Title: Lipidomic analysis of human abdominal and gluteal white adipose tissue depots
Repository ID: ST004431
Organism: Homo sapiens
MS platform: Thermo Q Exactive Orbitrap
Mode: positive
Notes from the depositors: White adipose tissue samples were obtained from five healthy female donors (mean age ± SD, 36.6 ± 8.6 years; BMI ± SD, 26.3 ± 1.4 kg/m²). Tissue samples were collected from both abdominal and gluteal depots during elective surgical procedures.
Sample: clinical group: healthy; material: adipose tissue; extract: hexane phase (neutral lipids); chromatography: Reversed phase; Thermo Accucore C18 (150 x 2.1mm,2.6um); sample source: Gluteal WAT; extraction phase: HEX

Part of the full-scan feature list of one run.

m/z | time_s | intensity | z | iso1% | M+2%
452.2348 | 525 | 5.8e4 | - | - | -
392.8352 | 525 | 5.2e4 | - | - | -
422.3428 | 528 | 3.0e5 | - | - | -
494.3547 | 528 | 4.8e4 | - | - | -
427.8474 | 530 | 7.7e4 | - | - | -
342.8694 | 530 | 5.4e4 | - | - | -
307.1907 | 530 | 4.8e4 | - | - | -
579.9298 | 530 | 4.6e4 | - | - | -
635.5162 | 533 | 3.0e5 | - | - | -
454.3217 | 533 | 2.6e5 | - | - | -
510.3917 | 533 | 7.1e4 | - | - | -
402.3586 | 533 | 6.0e4 | - | - | -
386.8788 | 533 | 5.5e4 | - | - | -
825.7747 | 533 | 5.2e4 | - | - | -
475.3112 | 533 | 5.2e4 | - | - | -
269.1753 | 533 | 4.8e4 | - | - | -
438.3480 | 536 | 1.3e6 | 1 | 30 | -
416.3651 | 536 | 1.0e6 | 1 | 33 | -
469.3665 | 536 | 7.2e5 | 1 | 35 | -
433.3685 | 536 | 1.3e5 | - | - | -
479.3747 | 536 | 9.7e4 | - | - | -
415.3580 | 536 | 9.3e4 | - | - | -
448.3877 | 536 | 9.1e4 | - | - | -
385.1546 | 536 | 6.5e4 | - | - | -
280.2358 | 536 | 5.0e4 | - | - | -
328.9201 | 536 | 4.7e4 | - | - | -
337.2356 | 538 | 6.8e4 | - | - | -
488.3598 | 538 | 5.0e4 | - | - | -
359.8597 | 538 | 4.4e4 | - | - | -
383.3317 | 541 | 1.7e5 | - | - | -
450.3592 | 541 | 5.9e4 | - | - | -
924.2721 | 544 | 3.8e5 | 1 | 85 | 72
607.3925 | 544 | 3.5e5 | - | - | -
451.2313 | 544 | 2.2e5 | - | - | -
449.3613 | 544 | 6.8e4 | - | - | -
349.0608 | 546 | 6.6e4 | - | - | -
504.3213 | 546 | 4.7e4 | - | - | -
586.4390 | 549 | 3.0e5 | - | - | -
645.4684 | 549 | 6.4e4 | - | - | -
692.8365 | 549 | 6.2e4 | - | - | -
862.7880 | 549 | 6.1e4 | - | - | -
424.2034 | 549 | 5.8e4 | - | - | -
628.4984 | 552 | 5.6e4 | - | - | -
659.5156 | 552 | 5.5e4 | - | - | -
640.5887 | 554 | 2.3e5 | 1 | 49 | -
417.3468 | 554 | 6.6e4 | - | - | -
391.1081 | 554 | 5.5e4 | - | - | -
497.4250 | 554 | 5.3e4 | - | - | -
780.6360 | 554 | 4.9e4 | - | - | -
355.2847 | 557 | 6.2e5 | 1 | 24 | -
519.4419 | 557 | 9.9e4 | - | - | -
499.0800 | 557 | 5.7e4 | - | - | -
547.4006 | 560 | 8.6e5 | 1 | 34 | -
569.3826 | 560 | 6.7e5 | 1 | 37 | -
647.4239 | 560 | 6.6e5 | 1 | 42 | -
738.5233 | 560 | 4.3e5 | - | - | -
710.4922 | 560 | 3.2e5 | 1 | 58 | -
715.4475 | 560 | 2.5e5 | - | - | -
383.3163 | 560 | 2.4e5 | - | - | -
294.8790 | 560 | 6.4e4 | - | - | -
363.1725 | 560 | 5.6e4 | - | - | -
259.9162 | 560 | 5.3e4 | - | - | -
341.2693 | 560 | 4.8e4 | - | - | -
700.2356 | 562 | 1.4e6 | 1 | 62 | 46
592.4586 | 562 | 2.0e5 | - | - | -
491.3755 | 562 | 7.7e4 | - | - | -
525.3935 | 562 | 6.8e4 | - | - | -
371.1020 | 562 | 5.8e4 | - | - | -
446.8889 | 562 | 5.6e4 | - | - | -
563.8222 | 562 | 5.0e4 | - | - | -
559.4346 | 565 | 1.9e5 | - | - | -
821.7440 | 565 | 7.0e4 | - | - | -
536.1667 | 568 | 1.2e6 | 1 | 43 | 28
485.3613 | 568 | 3.9e5 | 1 | 30 | -
554.4792 | 568 | 2.6e5 | 1 | 35 | -
558.4738 | 568 | 2.4e5 | - | - | -
494.4942 | 568 | 2.3e5 | - | - | -
501.3352 | 568 | 1.5e5 | - | - | -
277.1288 | 568 | 1.2e5 | - | - | -
547.4686 | 568 | 9.7e4 | - | - | -
919.8166 | 568 | 8.9e4 | - | - | -
503.4113 | 568 | 8.4e4 | - | - | -
530.4426 | 568 | 6.8e4 | - | - | -
520.3339 | 568 | 6.4e4 | - | - | -
494.8310 | 568 | 6.4e4 | - | - | -
561.1108 | 568 | 6.2e4 | - | - | -
298.2463 | 568 | 6.1e4 | - | - | -
638.4729 | 568 | 5.7e4 | - | - | -
586.5419 | 568 | 5.2e4 | - | - | -
362.2262 | 570 | 6.3e5 | 1 | 16 | -
493.3901 | 570 | 4.5e5 | 1 | 31 | -
580.4948 | 570 | 3.7e5 | - | - | -
881.7343 | 570 | 2.9e5 | - | - | -
535.4008 | 570 | 2.0e5 | - | - | -
518.4319 | 570 | 1.5e5 | - | - | -
585.4503 | 570 | 1.1e5 | - | - | -
411.1729 | 570 | 1.0e5 | - | - | -
257.1905 | 570 | 1.0e5 | - | - | -
273.1854 | 570 | 8.6e4 | - | - | -
301.9009 | 570 | 7.3e4 | - | - | -
463.3780 | 570 | 7.2e4 | - | - | -
363.2533 | 570 | 6.6e4 | - | - | -
270.3161 | 570 | 6.4e4 | - | - | -
627.5403 | 570 | 6.0e4 | - | - | -
376.2701 | 570 | 5.7e4 | - | - | -
300.2174 | 570 | 5.7e4 | - | - | -
291.1956 | 570 | 5.5e4 | - | - | -
285.2986 | 570 | 5.4e4 | - | - | -
572.4355 | 570 | 5.4e4 | - | - | -
863.7542 | 570 | 5.2e4 | - | - | -
792.6724 | 570 | 5.2e4 | - | - | -
281.2117 | 570 | 5.0e4 | - | - | -
607.3922 | 573 | 9.6e5 | - | - | -
624.4188 | 573 | 5.5e5 | - | - | -
652.4502 | 573 | 3.4e5 | - | - | -
265.2168 | 573 | 8.5e4 | - | - | -
674.4125 | 573 | 7.7e4 | - | - | -
283.2271 | 573 | 7.0e4 | - | - | -
315.2537 | 573 | 7.0e4 | - | - | -
429.1231 | 573 | 6.3e4 | - | - | -
513.4197 | 573 | 6.1e4 | - | - | -
252.9977 | 573 | 5.7e4 | - | - | -
269.1752 | 573 | 5.3e4 | - | - | -
629.3740 | 576 | 2.3e5 | - | - | -
838.7492 | 576 | 8.5e4 | - | - | -
878.7480 | 576 | 7.5e4 | - | - | -
296.2309 | 576 | 6.2e4 | - | - | -
404.3015 | 576 | 6.2e4 | - | - | -
615.4887 | 576 | 5.5e4 | - | - | -
331.0028 | 578 | 1.3e5 | - | - | -
866.7794 | 578 | 1.1e5 | - | - | -
652.5530 | 578 | 7.5e4 | - | - | -
383.3313 | 578 | 6.8e4 | - | - | -
374.0638 | 578 | 5.8e4 | - | - | -
402.3585 | 578 | 5.4e4 | - | - | -
274.2746 | 578 | 4.8e4 | - | - | -
460.3349 | 581 | 3.6e5 | - | - | -
411.3632 | 581 | 1.7e5 | - | - | -
639.5766 | 581 | 9.7e4 | - | - | -
539.4088 | 586 | 2.7e5 | - | - | -
280.2358 | 586 | 5.6e4 | - | - | -
555.3817 | 586 | 5.3e4 | - | - | -
536.5053 | 589 | 2.1e5 | - | - | -
469.3296 | 589 | 1.6e5 | - | - | -
562.4843 | 589 | 9.8e4 | - | - | -
259.9162 | 589 | 5.7e4 | - | - | -
606.5107 | 592 | 2.4e5 | - | - | -
611.4661 | 592 | 1.2e5 | - | - | -
481.2851 | 592 | 5.3e4 | - | - | -
401.2186 | 592 | 5.1e4 | - | - | -
613.4243 | 594 | 2.8e5 | - | - | -
608.4691 | 594 | 2.5e5 | - | - | -
664.4517 | 594 | 8.7e4 | - | - | -
647.4242 | 597 | 1.4e5 | - | - | -
540.4109 | 597 | 9.9e4 | - | - | -
483.8434 | 597 | 7.4e4 | - | - | -
513.3890 | 597 | 5.3e4 | - | - | -
328.9199 | 597 | 4.6e4 | - | - | -
758.5717 | 600 | 8.7e4 | - | - | -
454.2939 | 600 | 8.2e4 | - | - | -
558.4722 | 600 | 7.0e4 | - | - | -
491.3752 | 600 | 5.4e4 | - | - | -
999.2918 | 602 | 3.4e5 | 1 | 81 | 51
998.2912 | 602 | 3.1e5 | - | - | -
522.5987 | 602 | 2.4e5 | 1 | 41 | -
519.4399 | 602 | 1.7e5 | 1 | 36 | -
552.4338 | 602 | 1.7e5 | - | - | -
412.8541 | 602 | 7.1e4 | - | - | -
317.1156 | 602 | 6.6e4 | - | - | -
598.4456 | 602 | 6.1e4 | - | - | -
560.8731 | 602 | 5.4e4 | - | - | -
601.4971 | 605 | 2.4e5 | - | - | -
416.3746 | 605 | 1.7e5 | - | - | -
302.1450 | 605 | 1.2e5 | - | - | -
505.8926 | 605 | 5.4e4 | - | - | -
409.2726 | 605 | 5.4e4 | - | - | -
385.1549 | 608 | 6.8e4 | - | - | -
349.0608 | 608 | 6.2e4 | - | - | -
453.1670 | 608 | 5.3e4 | - | - | -
479.2629 | 610 | 5.5e4 | - | - | -
301.1417 | 613 | 6.5e5 | - | - | -
531.4871 | 613 | 2.2e5 | - | - | -
481.2852 | 613 | 5.3e4 | - | - | -
521.3194 | 616 | 5.3e5 | - | - | -
335.1260 | 616 | 5.0e5 | 1 | 22 | -
509.5056 | 616 | 4.5e5 | 1 | 37 | -
299.1108 | 616 | 1.7e5 | - | - | -
554.4279 | 616 | 1.7e5 | - | - | -
455.3144 | 616 | 9.7e4 | - | - | -
551.4258 | 616 | 7.7e4 | - | - | -
391.1081 | 616 | 6.5e4 | - | - | -
447.3842 | 618 | 3.5e5 | - | - | -
862.7506 | 618 | 1.0e5 | - | - | -
514.4847 | 618 | 9.0e4 | - | - | -
659.2884 | 618 | 8.5e4 | - | - | -
651.8678 | 618 | 7.8e4 | - | - | -
692.8360 | 618 | 6.1e4 | - | - | -
518.4580 | 621 | 8.4e5 | 1 | 37 | -
531.4421 | 621 | 6.6e5 | 1 | 37 | -
497.4578 | 621 | 1.0e5 | - | - | -
736.6104 | 621 | 9.1e4 | - | - | -
900.8032 | 621 | 8.4e4 | - | - | -
495.3821 | 621 | 7.9e4 | - | - | -
429.1231 | 621 | 7.5e4 | - | - | -
473.4000 | 624 | 9.0e5 | 1 | 35 | -
357.1477 | 624 | 8.8e5 | 1 | 19 | -
371.1634 | 624 | 7.4e5 | 1 | 21 | -
672.5434 | 624 | 4.7e5 | 1 | 43 | -
343.1321 | 624 | 3.6e5 | - | - | -
580.4953 | 624 | 3.3e5 | - | - | -
385.1791 | 624 | 3.1e5 | - | - | -
517.4619 | 624 | 2.4e5 | - | - | -
425.1354 | 624 | 1.7e5 | - | - | -
642.5322 | 624 | 1.5e5 | - | - | -
585.4508 | 624 | 1.5e5 | - | - | -
686.5577 | 624 | 1.5e5 | - | - | -
505.8647 | 624 | 1.4e5 | - | - | -
891.7853 | 624 | 1.4e5 | - | - | -
950.8041 | 624 | 1.4e5 | - | - | -
477.0978 | 624 | 1.3e5 | - | - | -
442.1258 | 624 | 1.3e5 | - | - | -
491.1131 | 624 | 1.3e5 | - | - | -
511.3565 | 624 | 1.2e5 | - | - | -
493.1232 | 624 | 1.2e5 | - | - | -
556.5310 | 624 | 1.2e5 | - | - | -
365.2781 | 624 | 1.1e5 | - | - | -
415.1066 | 624 | 1.1e5 | - | - | -
414.4315 | 624 | 1.0e5 | - | - | -
624.8484 | 624 | 1.0e5 | - | - | -
456.1415 | 624 | 9.8e4 | - | - | -
272.9450 | 624 | 9.5e4 | - | - | -
796.7393 | 624 | 9.5e4 | - | - | -
546.4645 | 624 | 9.4e4 | - | - | -
370.1291 | 624 | 8.7e4 | - | - | -
668.5475 | 624 | 8.5e4 | - | - | -
313.0978 | 624 | 8.4e4 | - | - | -
354.8951 | 624 | 8.4e4 | - | - | -
504.4428 | 624 | 7.8e4 | - | - | -
372.0667 | 624 | 7.1e4 | - | - | -
262.8885 | 624 | 6.9e4 | - | - | -
518.4074 | 624 | 6.8e4 | - | - | -
881.7610 | 624 | 6.4e4 | - | - | -
337.2356 | 624 | 6.4e4 | - | - | -
627.5406 | 624 | 5.7e4 | - | - | -
780.6364 | 626 | 4.6e5 | 1 | 55 | 18
632.5282 | 626 | 4.1e5 | - | - | -
524.5052 | 626 | 3.2e5 | - | - | -
662.5020 | 626 | 3.1e5 | - | - | -
546.4884 | 626 | 2.2e5 | - | - | -
528.4998 | 626 | 1.8e5 | - | - | -
513.3719 | 626 | 1.8e5 | - | - | -
606.5107 | 626 | 1.6e5 | - | - | -
511.4735 | 626 | 1.5e5 | - | - | -
537.3930 | 626 | 1.2e5 | - | - | -
583.8805 | 626 | 1.1e5 | - | - | -
514.3765 | 626 | 1.1e5 | - | - | -
670.5633 | 626 | 9.0e4 | - | - | -
955.7590 | 626 | 6.4e4 | - | - | -
774.2535 | 629 | 1.0e6 | 1 | 71 | 56
554.5153 | 629 | 3.6e5 | - | - | -
576.4983 | 629 | 3.1e5 | - | - | -
477.3930 | 629 | 1.3e5 | - | - | -
865.7698 | 629 | 1.0e5 | - | - | -
294.2410 | 629 | 7.5e4 | - | - | -
453.8624 | 629 | 7.4e4 | - | - | -
561.4501 | 632 | 1.2e6 | 1 | 37 | -
556.4941 | 632 | 1.1e6 | 1 | 34 | -
577.4443 | 632 | 9.5e5 | 1 | 35 | -
311.2581 | 632 | 2.9e5 | - | - | -
593.4182 | 632 | 2.5e5 | - | - | -
754.6199 | 632 | 1.7e5 | - | - | -
504.8608 | 632 | 1.0e5 | - | - | -
722.5024 | 634 | 4.0e5 | - | - | -
670.4099 | 634 | 2.7e5 | - | - | -
712.5248 | 634 | 1.5e5 | - | - | -
644.4947 | 634 | 1.5e5 | - | - | -
722.5301 | 637 | 1.5e6 | - | - | -
753.4242 | 637 | 1.4e6 | 1 | 41 | 16
752.5382 | 637 | 1.2e6 | 1 | 51 | 13
745.4923 | 637 | 1.0e6 | 1 | 68 | -
731.4917 | 637 | 9.2e5 | 1 | 52 | -
706.4945 | 637 | 8.2e5 | 1 | 34 | -
551.3012 | 637 | 7.1e5 | - | - | -
821.4098 | 637 | 6.3e5 | - | - | -
743.3927 | 637 | 5.0e5 | - | - | -
563.4678 | 637 | 3.6e5 | - | - | -
648.4291 | 637 | 3.5e5 | - | - | -
780.5339 | 637 | 3.2e5 | 1 | 50 | -
540.4481 | 637 | 2.9e5 | - | - | -
792.6049 | 637 | 2.9e5 | - | - | -
720.5122 | 637 | 2.7e5 | - | - | -
780.5684 | 637 | 2.4e5 | - | - | -
751.5249 | 637 | 2.1e5 | - | - | -
1070.7567 | 637 | 1.9e5 | 1 | 48 | -
383.3164 | 637 | 1.6e5 | - | - | -
279.1807 | 637 | 1.2e5 | - | - | -
668.6199 | 640 | 2.2e5 | - | - | -
448.3875 | 640 | 1.7e5 | - | - | -
571.4618 | 640 | 1.6e5 | - | - | -
750.5210 | 640 | 1.6e5 | - | - | -
439.8728 | 640 | 9.7e4 | - | - | -
285.2065 | 640 | 8.6e4 | - | - | -
721.5076 | 642 | 6.9e5 | - | - | -
835.5246 | 642 | 4.2e5 | 1 | 59 | -
685.4861 | 642 | 3.8e5 | - | - | -
1045.6502 | 642 | 2.6e5 | 1 | 73 | -
396.9077 | 642 | 8.6e4 | - | - | -
564.4996 | 645 | 8.8e5 | 1 | 29 | -
547.4731 | 645 | 7.9e5 | 1 | 39 | -
1075.7129 | 645 | 3.9e5 | 1 | 84 | -
474.3801 | 645 | 1.1e5 | - | - | -
751.5538 | 645 | 1.1e5 | - | - | -
432.2815 | 645 | 1.0e5 | - | - | -
284.8704 | 645 | 9.2e4 | - | - | -
415.1065 | 645 | 7.6e4 | - | - | -
583.5140 | 648 | 6.9e5 | - | - | -
376.3064 | 648 | 2.1e5 | - | - | -
603.4390 | 648 | 1.8e5 | - | - | -
337.2740 | 648 | 1.6e5 | - | - | -
290.8671 | 648 | 1.4e5 | - | - | -
369.4292 | 648 | 1.4e5 | - | - | -
613.4813 | 650 | 1.2e6 | 1 | 57 | 14
587.4657 | 650 | 9.2e5 | 1 | 43 | -
629.4561 | 650 | 3.1e5 | 1 | 50 | -
368.8834 | 650 | 1.7e5 | - | - | -
637.9716 | 650 | 1.2e5 | - | - | -
483.3423 | 650 | 1.2e5 | - | - | -
461.8300 | 650 | 1.0e5 | - | - | -
704.0106 | 650 | 9.9e4 | - | - | -
285.3350 | 650 | 9.6e4 | - | - | -
794.7234 | 650 | 9.5e4 | - | - | -
768.6349 | 650 | 7.5e4 | - | - | -
522.5255 | 653 | 3.7e5 | - | - | -
533.4552 | 653 | 1.7e5 | - | - | -
786.6014 | 653 | 8.5e4 | - | - | -
558.4029 | 653 | 7.7e4 | - | - | -
817.5730 | 653 | 7.7e4 | - | - | -
378.9011 | 653 | 7.2e4 | - | - | -
518.4584 | 656 | 7.9e4 | - | - | -
550.2187 | 658 | 3.7e5 | 1 | 54 | -
598.5057 | 658 | 3.4e5 | 1 | 42 | -
603.4608 | 658 | 2.1e5 | - | - | -
476.3084 | 658 | 7.0e4 | - | - | -
439.8728 | 658 | 6.7e4 | - | - | -
794.6512 | 658 | 6.7e4 | - | - | -
252.9975 | 658 | 5.2e4 | - | - | -
1074.3089 | 661 | 2.4e5 | - | - | -
374.0638 | 661 | 6.6e4 | - | - | -
404.3015 | 661 | 5.8e4 | - | - | -
639.4972 | 664 | 9.6e5 | 1 | 43 | -
655.4714 | 664 | 2.0e5 | - | - | -
317.8860 | 664 | 1.1e5 | - | - | -
385.8738 | 664 | 8.8e4 | - | - | -
760.5850 | 664 | 8.8e4 | - | - | -
375.8448 | 664 | 6.3e4 | - | - | -
754.6550 | 664 | 6.2e4 | - | - | -
546.4559 | 666 | 3.6e5 | - | - | -
540.3955 | 666 | 2.1e5 | - | - | -
372.1366 | 666 | 1.1e5 | - | - | -
927.6730 | 666 | 1.1e5 | - | - | -
454.8665 | 666 | 8.6e4 | - | - | -
601.4410 | 666 | 7.0e4 | - | - | -
453.8624 | 666 | 7.0e4 | - | - | -
686.4960 | 666 | 5.9e4 | - | - | -
734.5703 | 669 | 1.0e5 | - | - | -
535.4013 | 669 | 7.6e4 | - | - | -
337.2354 | 669 | 7.0e4 | - | - | -
514.8778 | 669 | 6.6e4 | - | - | -
414.8684 | 669 | 5.6e4 | - | - | -
402.3585 | 669 | 5.0e4 | - | - | -
538.5206 | 672 | 6.6e5 | 1 | 35 | -
560.5025 | 672 | 4.9e5 | 1 | 37 | -
520.5099 | 672 | 2.1e5 | - | - | -
550.4180 | 672 | 1.1e5 | - | - | -
551.4256 | 672 | 1.0e5 | - | - | -
656.5484 | 672 | 7.7e4 | - | - | -
255.1959 | 672 | 5.3e4 | - | - | -
629.4782 | 674 | 1.1e5 | - | - | -
603.5435 | 674 | 6.4e4 | - | - | -
836.7717 | 674 | 5.3e4 | - | - | -
624.5214 | 677 | 1.9e5 | - | - | -
522.8548 | 677 | 6.0e4 | - | - | -
575.4662 | 680 | 1.9e5 | - | - | -
710.5937 | 680 | 1.3e5 | - | - | -
570.5099 | 680 | 1.1e5 | - | - | -
307.8573 | 680 | 8.5e4 | - | - | -
334.8762 | 680 | 7.4e4 | - | - | -
480.8420 | 680 | 5.2e4 | - | - | -
479.2629 | 682 | 7.8e4 | - | - | -
794.6527 | 682 | 5.8e4 | - | - | -
736.6105 | 685 | 1.4e5 | 1 | 54 | -
741.5662 | 685 | 1.1e5 | - | - | -
932.7942 | 685 | 8.2e4 | - | - | -
860.5968 | 685 | 8.1e4 | - | - | -
385.1547 | 685 | 6.9e4 | - | - | -
715.5503 | 685 | 6.8e4 | - | - | -
393.2991 | 688 | 5.2e5 | - | - | -
686.5578 | 688 | 2.0e5 | 1 | 50 | -
550.6300 | 688 | 1.1e5 | - | - | -
391.1080 | 688 | 6.9e4 | - | - | -
